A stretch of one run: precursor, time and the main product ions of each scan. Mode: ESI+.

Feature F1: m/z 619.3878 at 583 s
267.170: 100
196.132: 61
285.182: 38
384.249: 33
232.129: 23
214.145: 21
171.114: 21
143.118: 19
400.688: 19
186.146: 17

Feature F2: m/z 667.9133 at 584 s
384.249: 100
267.171: 99
497.333: 51
285.181: 51
561.351: 31
356.255: 29
385.253: 25
214.144: 22
667.919: 22
196.134: 19

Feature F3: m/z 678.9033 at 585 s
678.908: 100
384.250: 85
267.170: 79
285.182: 51
497.332: 45
572.341: 40
342.265: 38
214.143: 31
196.134: 27
356.254: 26

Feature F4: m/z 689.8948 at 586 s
689.900: 100
686.893: 95
687.395: 67
364.244: 45
352.245: 34
687.891: 18
365.249: 11
685.917: 11
353.251: 7
343.264: 7

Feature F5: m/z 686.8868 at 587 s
342.264: 100
686.892: 36
324.253: 34
343.268: 29
132.102: 18
579.351: 5
278.250: 5
296.259: 5
281.188: 5
299.197: 5

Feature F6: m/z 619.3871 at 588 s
267.172: 100
196.132: 44
384.249: 43
214.142: 37
285.180: 35
232.129: 31
143.118: 30
268.175: 25
186.147: 23
449.244: 20

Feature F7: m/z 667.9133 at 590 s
384.249: 100
267.170: 96
285.181: 54
497.333: 42
356.254: 27
561.350: 23
385.252: 20
196.133: 20
143.117: 17
214.144: 17

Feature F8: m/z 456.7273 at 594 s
456.731: 100
407.196: 39
400.190: 30
400.689: 15
350.654: 13
407.698: 13
384.194: 11
401.191: 8
408.198: 7
327.653: 6

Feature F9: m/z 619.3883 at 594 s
384.247: 100
267.170: 90
512.825: 43
268.172: 42
285.181: 41
385.254: 39
214.142: 38
196.132: 34
497.331: 32
227.174: 32

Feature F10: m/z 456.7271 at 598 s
407.196: 100
456.732: 96
407.699: 53
357.665: 42
384.194: 39
400.189: 35
384.693: 23
343.666: 23
377.185: 22
119.085: 19

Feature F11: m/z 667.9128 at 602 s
267.170: 100
384.249: 91
285.181: 50
497.333: 43
356.254: 25
385.252: 22
561.351: 20
214.143: 19
196.133: 17
143.117: 16

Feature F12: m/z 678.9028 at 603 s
267.170: 100
678.909: 92
384.249: 89
285.181: 57
497.333: 38
572.339: 38
552.413: 37
572.841: 28
356.254: 26
186.148: 25

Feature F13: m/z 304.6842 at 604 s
287.694: 100
295.687: 48
265.184: 47
278.691: 45
285.137: 45
274.187: 44
297.198: 42
240.161: 41
253.163: 37
236.135: 35

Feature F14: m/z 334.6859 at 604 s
304.689: 100
295.683: 79
313.694: 47
305.190: 35
314.195: 30
296.183: 20
253.130: 18
287.178: 15
244.122: 14
239.141: 14

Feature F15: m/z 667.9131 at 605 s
267.170: 100
384.249: 100
285.181: 61
497.332: 45
356.254: 35
561.350: 30
385.252: 22
143.118: 20
329.182: 17
196.133: 17

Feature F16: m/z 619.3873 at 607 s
267.171: 100
384.249: 96
285.181: 50
497.333: 37
356.255: 31
214.144: 29
512.823: 23
143.118: 22
232.130: 20
385.253: 18

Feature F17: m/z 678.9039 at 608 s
630.360: 100
267.171: 43
631.361: 38
196.133: 32
608.379: 21
384.248: 19
285.181: 19
678.904: 18
632.364: 13
143.117: 12

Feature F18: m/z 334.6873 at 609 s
321.681: 100
312.675: 69
330.685: 44
322.183: 42
205.091: 32
313.178: 30
284.138: 26
187.080: 25
247.127: 24
303.673: 18

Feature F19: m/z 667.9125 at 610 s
608.376: 100
384.249: 60
267.170: 56
609.384: 39
285.179: 32
497.333: 24
561.352: 23
356.251: 19
624.341: 17
666.333: 14

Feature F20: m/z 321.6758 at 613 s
132.101: 100
121.100: 44
239.139: 35
95.084: 34
304.685: 31
107.084: 30
226.158: 28
111.118: 26
162.973: 26
274.151: 26

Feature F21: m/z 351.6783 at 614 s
132.102: 100
95.084: 61
109.100: 32
123.116: 14
119.085: 8
107.085: 7
189.164: 7
321.680: 6
133.101: 6
97.099: 5

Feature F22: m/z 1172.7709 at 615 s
586.395: 100
587.399: 35
467.270: 35
374.245: 23
473.310: 22
261.160: 12
326.246: 11
378.258: 10
558.403: 10
466.296: 10

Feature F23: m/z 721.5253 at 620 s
378.261: 100
366.262: 90
367.266: 30
379.264: 21
441.293: 8
368.271: 6
593.064: 4
380.266: 4
340.231: 4
378.341: 4

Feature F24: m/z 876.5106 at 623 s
876.514: 100
777.451: 5
582.327: 2
778.449: 2
436.259: 2
435.257: 1
731.447: 1
678.380: 1
632.385: 1
120.080: 1

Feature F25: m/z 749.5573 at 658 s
392.277: 100
380.277: 69
393.280: 23
381.280: 13
394.283: 3
279.192: 2

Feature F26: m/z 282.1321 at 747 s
252.126: 100
222.115: 84
220.089: 46
215.106: 39
207.092: 35
223.121: 32
192.093: 31
229.123: 28
214.101: 26
231.120: 24

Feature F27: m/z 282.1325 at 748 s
252.126: 100
222.115: 35
241.124: 12
229.123: 11
231.120: 11
243.120: 11
220.089: 9
215.107: 9
253.129: 8
223.120: 6

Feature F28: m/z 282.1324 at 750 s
252.126: 100
222.115: 28
241.123: 15
229.123: 13
243.121: 12
231.121: 11
215.107: 7
253.128: 6
223.120: 6
220.089: 5

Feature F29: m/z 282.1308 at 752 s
252.126: 100
222.115: 69
215.107: 24
231.121: 23
207.092: 23
229.122: 20
214.100: 17
223.121: 15
243.120: 15
220.088: 13

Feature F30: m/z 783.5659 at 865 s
393.297: 100
413.266: 53
394.301: 23
414.269: 12
301.141: 4
395.303: 3
415.271: 2

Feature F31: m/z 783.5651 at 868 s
393.297: 100
413.266: 55
394.301: 23
414.269: 13
301.141: 4
395.303: 3
415.271: 2

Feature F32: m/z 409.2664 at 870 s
301.141: 100
175.034: 28
189.017: 20
171.004: 15
171.142: 7
406.344: 7
302.143: 7
406.251: 7
328.086: 6
407.347: 5

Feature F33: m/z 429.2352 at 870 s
179.001: 100
158.964: 97
164.986: 60
427.250: 46
226.951: 32
247.062: 20
180.999: 16
194.996: 15
196.994: 12
175.034: 11

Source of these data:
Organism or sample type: Photorhabdus or Xenorhabdus
Acquired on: impact
Preparation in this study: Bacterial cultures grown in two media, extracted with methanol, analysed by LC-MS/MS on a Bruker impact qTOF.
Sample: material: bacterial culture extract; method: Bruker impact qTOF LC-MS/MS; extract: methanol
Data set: PhotoXeno Thai screen
